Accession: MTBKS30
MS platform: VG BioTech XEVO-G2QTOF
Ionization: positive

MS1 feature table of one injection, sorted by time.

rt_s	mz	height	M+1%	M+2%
528	297.247	1.4e2	-	-
528	156.993	1.3e2	-	-
528	223.983	1.2e2	-	-
528	281.244	2.0e2	-	-
528	156.988	2.0e2	-	-
528	223.989	1.9e2	-	-
529	110.019	2.0e2	-	-
529	353.203	1.2e2	-	-
529	142.122	2.0e2	-	-
529	147.935	1.3e2	-	-
529	182.959	2.4e2	-	-
530	224.166	3.2e2	-	-
530	188.960	1.8e2	-	-
530	381.083	1.4e2	-	-
530	329.247	1.3e2	-	-
530	227.203	1.2e2	-	-
531	130.007	1.8e2	-	-
531	186.980	2.8e2	-	-
531	128.105	1.3e2	-	-
531	297.249	2.4e2	-	-
531	149.933	1.3e2	-	-
532	190.954	1.9e2	-	-
532	147.930	1.8e2	-	-
532	171.143	1.4e2	-	-
532	131.534	1.4e2	-	-
532	188.956	1.2e2	-	-
532	281.251	1.9e2	-	-
533	279.234	2.7e2	-	-
533	128.951	1.3e2	-	-
533	297.242	2.7e2	-	-
533	224.162	2.6e2	-	-
533	279.226	1.8e2	-	-
533	151.035	1.4e2	-	-
533	163.038	3.2e2	-	-
533	156.990	2.1e2	-	-
533	114.017	1.4e2	-	-
534	153.125	1.6e2	-	-
534	163.040	2.4e2	-	-
534	110.019	2.5e2	-	-
535	335.195	1.7e2	-	-
535	169.975	1.3e2	-	-
535	256.915	1.2e2	-	-
535	141.983	2.0e2	-	-
535	163.036	2.5e2	-	-
535	90.501	1.4e2	-	-
535	130.009	1.4e2	-	-
536	188.956	2.2e2	-	-
536	195.993	1.4e2	-	-
536	111.522	3.4e2	-	-
536	190.958	1.9e2	-	-
536	157.997	1.4e2	-	-
536	85.076	1.3e2	-	-
536	223.992	2.0e2	-	-
537	148.061	2.7e2	-	-
537	381.082	1.4e2	-	-
537	130.003	1.2e2	-	-
538	140.995	3.3e2	-	-
538	106.086	1.5e2	-	-
539	142.118	1.7e2	-	-
539	91.500	1.2e2	-	-
539	112.517	2.1e2	-	-
539	160.096	1.6e2	-	-
539	182.960	1.3e2	-	-
539	297.235	1.2e2	-	-
540	90.502	3.0e2	-	-
540	279.231	2.4e2	-	-
540	281.240	2.4e2	-	-
540	147.931	2.3e2	-	-
540	91.504	1.8e2	-	-
540	149.928	1.6e2	-	-
540	163.040	2.5e2	-	-
540	199.168	1.2e2	-	-
540	156.988	2.1e2	-	-
541	186.980	3.3e2	-	-
541	281.246	2.4e2	-	-
541	94.046	2.2e2	-	-
541	110.020	1.8e2	-	-
541	156.993	1.2e2	-	-
541	151.036	1.2e2	-	-
542	169.977	1.6e2	-	-
542	182.963	1.4e2	-	-
542	91.502	1.2e2	-	-
542	130.053	1.4e2	-	-
542	213.184	1.2e2	-	-
542	91.006	1.5e2	-	-
542	141.982	3.1e2	-	-
542	109.521	1.7e2	-	-
542	385.353	1.6e2	-	-
543	113.016	2.4e2	-	-
543	190.961	1.2e2	-	-
543	171.143	1.2e2	-	-
543	158.001	2.2e2	-	-
543	279.232	2.1e2	-	-
543	385.331	1.7e2	-	-
543	130.007	1.8e2	-	-
543	114.018	1.5e2	-	-
544	153.128	2.0e2	-	-
544	147.933	1.6e2	-	-
544	170.172	1.6e2	-	-
544	140.996	2.4e2	-	-
